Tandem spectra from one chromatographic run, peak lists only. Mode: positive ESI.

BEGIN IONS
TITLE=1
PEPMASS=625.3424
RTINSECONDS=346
211.1030 7
227.1373 6
437.2313 28
438.2355 8
478.0091 3
540.0253 7
558.0374 3
622.0523 58
623.0561 15
625.3442 100
END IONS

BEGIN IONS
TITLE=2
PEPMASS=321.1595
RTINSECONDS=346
97.1046 10
125.1015 14
171.0396 10
189.0509 14
209.0577 25
227.0692 40
245.0802 100
263.0919 64
301.1082 9
319.1999 10
END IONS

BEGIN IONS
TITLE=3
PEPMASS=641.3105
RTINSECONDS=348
227.1373 49
228.1423 11
263.0898 22
337.1184 20
453.1991 75
454.2017 16
471.2109 40
638.3800 12
639.3716 22
641.3088 100
END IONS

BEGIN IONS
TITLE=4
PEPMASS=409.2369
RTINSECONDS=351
127.1179 6
147.1243 7
209.0867 19
247.0931 6
250.2623 9
351.2008 8
353.2146 9
369.2097 6
407.2568 45
409.2373 100
END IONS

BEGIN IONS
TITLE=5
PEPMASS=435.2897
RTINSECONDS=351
135.1233 7
215.1905 6
331.2396 10
333.2514 6
351.1974 7
365.1832 7
369.2076 12
383.3448 9
433.2734 64
435.2911 100
END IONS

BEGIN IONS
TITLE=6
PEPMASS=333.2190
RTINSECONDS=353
93.0736 8
105.0369 21
149.0663 100
150.0681 17
229.0879 9
247.0960 14
263.0903 8
287.1268 8
331.2029 49
333.2172 73
END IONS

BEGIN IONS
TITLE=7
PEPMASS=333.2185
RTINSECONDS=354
105.0373 25
106.0407 4
149.0660 100
150.0697 13
215.0307 4
247.0953 3
331.2019 18
333.2158 10
END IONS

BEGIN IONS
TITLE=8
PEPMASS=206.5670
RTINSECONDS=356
77.0413 13
95.0532 19
105.0394 100
106.0414 12
117.0057 7
160.9990 28
166.0028 4
179.0097 75
197.0210 86
198.0241 10
END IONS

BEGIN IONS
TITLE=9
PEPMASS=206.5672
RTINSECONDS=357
56.9683 6
77.0423 9
95.0537 19
105.0395 100
106.0446 8
117.0074 11
160.9981 32
179.0109 60
197.0217 98
198.0248 4
END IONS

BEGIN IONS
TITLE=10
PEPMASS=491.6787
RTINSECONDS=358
105.0383 43
149.0669 66
215.0332 12
285.0785 9
334.1128 100
335.1152 14
371.0979 14
389.1095 9
475.1289 33
476.1328 9
END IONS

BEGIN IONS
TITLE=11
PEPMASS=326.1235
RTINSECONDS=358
95.0543 5
105.0385 82
106.0419 5
149.0668 100
150.0706 6
181.0425 6
199.0549 18
207.0594 6
225.0720 11
303.0838 6
END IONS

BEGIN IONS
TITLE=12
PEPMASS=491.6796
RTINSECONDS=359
105.0385 41
149.0671 64
215.0336 10
285.0784 9
334.1133 100
335.1163 14
371.0990 14
389.1098 10
475.1299 32
476.1338 10
END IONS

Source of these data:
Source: Homo sapiens
MS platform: impact
Study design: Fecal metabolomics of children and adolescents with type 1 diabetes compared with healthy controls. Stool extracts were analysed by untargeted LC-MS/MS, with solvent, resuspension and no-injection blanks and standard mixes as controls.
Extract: methanol-water (1:1)
Clinical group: type 1 diabetes
Method: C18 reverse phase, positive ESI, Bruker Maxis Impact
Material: feces
Dataset: SEED Grants - - Fecal
Keywords: GNPS, SEED Grants, Metabolomics, Fecal
MassIVE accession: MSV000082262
